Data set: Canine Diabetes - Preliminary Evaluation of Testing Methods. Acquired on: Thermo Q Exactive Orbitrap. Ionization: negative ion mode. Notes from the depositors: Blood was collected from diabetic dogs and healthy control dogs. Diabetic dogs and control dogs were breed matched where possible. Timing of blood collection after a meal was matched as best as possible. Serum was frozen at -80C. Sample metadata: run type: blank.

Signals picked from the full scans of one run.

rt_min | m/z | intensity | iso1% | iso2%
6.74 | 183.0409 | 2.8e4 | - | -
6.74 | 226.0468 | 2.6e4 | - | -
6.74 | 96.9599 | 8.1e4 | - | -
6.74 | 156.0414 | 3.2e4 | - | -
6.75 | 95.0246 | 5.7e4 | - | -
6.78 | 154.0258 | 2.1e4 | - | -
6.79 | 206.9725 | 3.1e4 | - | -
6.79 | 146.0458 | 2.3e4 | - | -
6.80 | 142.9750 | 2.4e4 | - | -
6.80 | 95.0247 | 5.2e4 | - | -
6.80 | 182.0569 | 3.5e4 | - | -
6.80 | 123.0200 | 9.2e4 | - | -
6.80 | 96.0088 | 7.4e4 | - | -
6.80 | 110.0246 | 4.8e4 | - | -
6.80 | 84.0279 | 3.6e4 | - | -
6.82 | 113.0242 | 2.4e4 | - | -
6.91 | 217.9616 | 2.4e4 | - | -
6.94 | 180.0414 | 5.7e4 | - | -
6.94 | 128.0353 | 5.0e4 | - | -
6.96 | 107.0249 | 9.2e4 | - | -
6.98 | 90.9808 | 3.3e4 | - | -
6.98 | 82.0293 | 2.9e4 | - | -
6.99 | 88.9655 | 4.9e4 | - | -
6.99 | 124.0277 | 3.4e4 | - | -
7.00 | 112.0403 | 2.1e4 | - | -
7.00 | 152.0465 | 1.4e5 | - | -
7.00 | 99.0197 | 1.4e5 | - | -
7.00 | 111.0199 | 1.2e5 | - | -
7.00 | 97.0404 | 6.2e4 | - | -
7.00 | 143.0461 | 5.6e4 | - | -
7.00 | 119.0250 | 4.2e4 | - | -
7.00 | 194.0569 | 2.7e4 | - | -
7.00 | 87.0196 | 2.5e4 | - | -
7.03 | 150.9827 | 2.2e4 | - | -
7.04 | 168.8361 | 2.3e4 | - | -
7.04 | 158.8466 | 3.2e4 | - | -
7.05 | 172.8305 | 2.2e4 | - | -
7.05 | 112.0151 | 2.2e4 | - | -
7.05 | 170.8332 | 3.1e4 | - | -
7.07 | 92.9276 | 4.8e4 | - | -
7.07 | 129.0557 | 2.9e4 | - | -
7.09 | 116.0352 | 9.0e4 | - | -
7.09 | 90.9802 | 4.0e4 | - | -
7.09 | 179.0573 | 2.5e4 | - | -
7.10 | 92.9744 | 4.5e4 | - | -
7.10 | 126.9048 | 2.2e4 | - | -
7.10 | 199.0068 | 3.2e4 | - | -
7.11 | 95.0247 | 5.4e4 | - | -
7.11 | 150.0308 | 3.2e4 | - | -
7.12 | 92.9276 | 5.1e4 | - | -
7.12 | 122.0361 | 1.4e5 | - | -
7.12 | 109.0406 | 1.1e5 | - | -
7.12 | 127.0513 | 7.8e4 | - | -
7.12 | 96.0087 | 6.9e4 | - | -
7.12 | 108.0201 | 6.6e4 | - | -
7.12 | 154.0621 | 2.9e4 | - | -
7.12 | 139.0512 | 2.2e4 | - | -
7.13 | 126.0309 | 4.5e4 | - | -
7.13 | 135.0200 | 3.1e4 | - | -
7.13 | 170.0570 | 2.5e4 | - | -
7.14 | 120.0203 | 2.3e4 | - | -
7.14 | 164.0465 | 5.2e4 | - | -
7.15 | 155.0462 | 5.8e4 | - | -
7.16 | 166.0621 | 3.4e4 | - | -
7.16 | 89.0101 | 4.3e4 | - | -
7.16 | 91.0272 | 3.5e4 | - | -
7.17 | 161.0463 | 2.2e4 | - | -
7.17 | 99.0197 | 1.1e5 | - | -
7.17 | 92.9744 | 4.7e4 | - | -
7.21 | 88.9655 | 3.4e4 | - | -
7.22 | 178.9772 | 6.8e4 | - | -
7.22 | 219.0873 | 3.9e4 | - | -
7.24 | 99.0197 | 9.0e4 | - | -
7.26 | 187.0616 | 2.1e4 | - | -
7.29 | 93.0074 | 1.0e5 | - | -
7.29 | 182.9211 | 2.2e4 | - | -
7.30 | 180.9233 | 3.0e4 | - | -
7.31 | 123.9021 | 1.2e5 | - | -
7.31 | 114.9362 | 3.8e4 | - | -
7.31 | 125.8998 | 7.3e4 | - | -
7.31 | 116.9344 | 2.2e4 | - | -
7.31 | 138.8601 | 2.1e4 | - | -
7.31 | 127.8973 | 2.1e4 | - | -
7.34 | 164.8360 | 1.2e5 | - | -
7.34 | 124.0516 | 6.0e4 | - | -
7.35 | 99.0197 | 9.3e4 | - | -
7.35 | 95.0247 | 5.3e4 | - | -
7.35 | 90.9802 | 3.6e4 | - | -
7.35 | 91.0294 | 2.8e4 | - | -
7.37 | 121.0407 | 3.8e4 | - | -
7.38 | 88.9661 | 2.6e4 | - | -
7.42 | 95.0247 | 5.5e4 | - | -
7.42 | 89.0101 | 2.8e4 | - | -
7.47 | 92.9276 | 5.8e4 | - | -
7.50 | 92.9744 | 4.4e4 | - | -
7.52 | 230.9557 | 3.7e4 | - | -
7.53 | 99.0197 | 1.0e5 | - | -
7.53 | 140.0465 | 6.6e4 | - | -
7.53 | 96.0087 | 6.1e4 | - | -
7.53 | 134.0360 | 5.7e4 | - | -
7.53 | 110.0358 | 5.2e4 | - | -
7.53 | 132.9461 | 2.1e4 | - | -
7.53 | 136.0516 | 8.6e4 | - | -
7.53 | 97.0404 | 5.4e4 | - | -
7.53 | 163.0625 | 3.4e4 | - | -
7.53 | 89.0097 | 2.2e4 | - | -
7.54 | 107.0361 | 3.2e4 | - | -
7.54 | 91.0295 | 3.1e4 | - | -
7.55 | 92.9276 | 5.8e4 | - | -
7.55 | 148.0516 | 4.1e4 | - | -
7.56 | 92.9744 | 4.4e4 | - | -
7.56 | 175.0621 | 2.5e4 | - | -
7.59 | 91.0294 | 2.3e4 | - | -
7.62 | 131.0356 | 3.0e4 | - | -
7.63 | 96.0087 | 5.1e4 | - | -
7.63 | 91.0295 | 2.7e4 | - | -
7.64 | 97.0404 | 4.3e4 | - | -
7.65 | 92.0249 | 1.3e5 | - | -
7.69 | 78.9585 | 3.0e4 | - | -
7.69 | 154.9282 | 3.4e4 | - | -
7.70 | 90.9805 | 3.8e4 | - | -
7.72 | 92.9745 | 4.0e4 | - | -
7.73 | 92.9276 | 6.1e4 | - | -
7.74 | 93.0074 | 1.0e5 | - | -
7.75 | 154.8986 | 4.7e4 | - | -
7.81 | 95.0247 | 4.4e4 | - | -
7.85 | 159.0663 | 1.4e5 | 7 | -
7.85 | 93.0074 | 9.8e4 | - | -
7.85 | 92.9745 | 4.4e4 | - | -
7.86 | 92.9276 | 6.2e4 | - | -
7.86 | 164.9569 | 1.2e5 | - | -
7.86 | 72.9925 | 7.9e4 | - | -
7.86 | 121.0519 | 2.1e4 | - | -
7.86 | 201.0769 | 2.1e4 | - | -
7.87 | 90.9809 | 4.3e4 | - | -
7.88 | 156.8954 | 3.8e4 | - | -
7.89 | 91.0294 | 2.1e4 | - | -
7.90 | 92.9275 | 6.7e4 | - | -
7.91 | 94.9247 | 4.6e4 | - | -
7.92 | 137.0243 | 2.1e4 | - | -
7.93 | 91.0261 | 4.0e4 | - | -
7.94 | 226.9275 | 4.0e4 | - | -
7.94 | 72.9925 | 6.5e4 | - | -
7.94 | 154.9742 | 5.8e4 | - | -
7.96 | 93.0074 | 1.0e5 | - | -
7.96 | 92.9276 | 6.3e4 | - | -
7.97 | 349.0693 | 2.6e4 | - | -
7.97 | 359.0982 | 2.5e4 | - | -
8.03 | 96.0087 | 3.6e4 | - | -
8.04 | 98.0244 | 8.8e4 | 6 | -
8.08 | 92.9745 | 4.1e4 | - | -
8.09 | 93.0074 | 9.9e4 | - | -
8.09 | 131.0714 | 4.8e4 | - | -
8.12 | 203.0925 | 2.4e4 | - | -
8.13 | 72.9925 | 5.6e4 | - | -
8.13 | 94.9247 | 4.7e4 | - | -
8.14 | 92.9745 | 3.7e4 | - | -
8.15 | 92.9276 | 6.8e4 | - | -
8.15 | 94.9247 | 4.0e4 | - | -
8.16 | 145.0870 | 5.5e4 | - | -
8.20 | 93.0074 | 1.0e5 | - | -
8.20 | 92.9744 | 3.9e4 | - | -
8.20 | 372.9011 | 3.3e4 | - | -
8.22 | 72.9925 | 5.0e4 | - | -
8.23 | 186.1134 | 7.4e4 | 11 | -
8.23 | 95.0248 | 3.2e4 | - | -
8.25 | 92.9275 | 6.0e4 | - | -
8.27 | 130.9837 | 2.1e4 | - | -
8.28 | 92.9276 | 6.4e4 | - | -
8.28 | 93.0074 | 1.1e5 | - | -
8.30 | 94.9247 | 4.6e4 | - | -
8.30 | 96.0087 | 3.0e4 | - | -
8.33 | 247.1186 | 6.3e4 | 12 | -
8.38 | 94.9247 | 4.5e4 | - | -
8.42 | 93.0074 | 1.1e5 | - | -
8.42 | 98.0244 | 7.7e4 | - | -
8.43 | 92.9276 | 6.6e4 | - | -
8.45 | 92.9275 | 6.5e4 | - | -
8.45 | 90.9800 | 4.3e4 | - | -
8.45 | 187.0976 | 3.9e4 | 16 | -
8.45 | 92.9745 | 3.8e4 | - | -
8.45 | 99.0197 | 2.6e4 | - | -
8.47 | 93.0074 | 1.0e5 | - | -
8.48 | 92.9276 | 6.2e4 | - | -
8.49 | 94.9247 | 4.5e4 | - | -
8.49 | 481.2655 | 2.9e4 | 21 | -
8.53 | 98.0244 | 6.5e4 | - | -
8.53 | 91.0292 | 3.0e4 | - | -
8.53 | 93.0074 | 1.1e5 | - | -
8.53 | 361.2231 | 7.5e4 | 25 | -
8.53 | 96.0087 | 3.0e4 | - | -
8.55 | 92.9276 | 6.2e4 | - | -
8.55 | 121.0295 | 1.2e5 | - | -
8.56 | 195.0637 | 1.1e5 | 8 | -
8.56 | 257.0342 | 3.7e4 | 6 | -
8.56 | 94.9804 | 2.8e4 | - | -
8.57 | 98.0244 | 5.8e4 | - | -
8.59 | 98.0244 | 6.6e4 | - | -
8.60 | 212.9791 | 1.4e5 | 5 | -
8.60 | 175.0973 | 7.6e4 | - | -
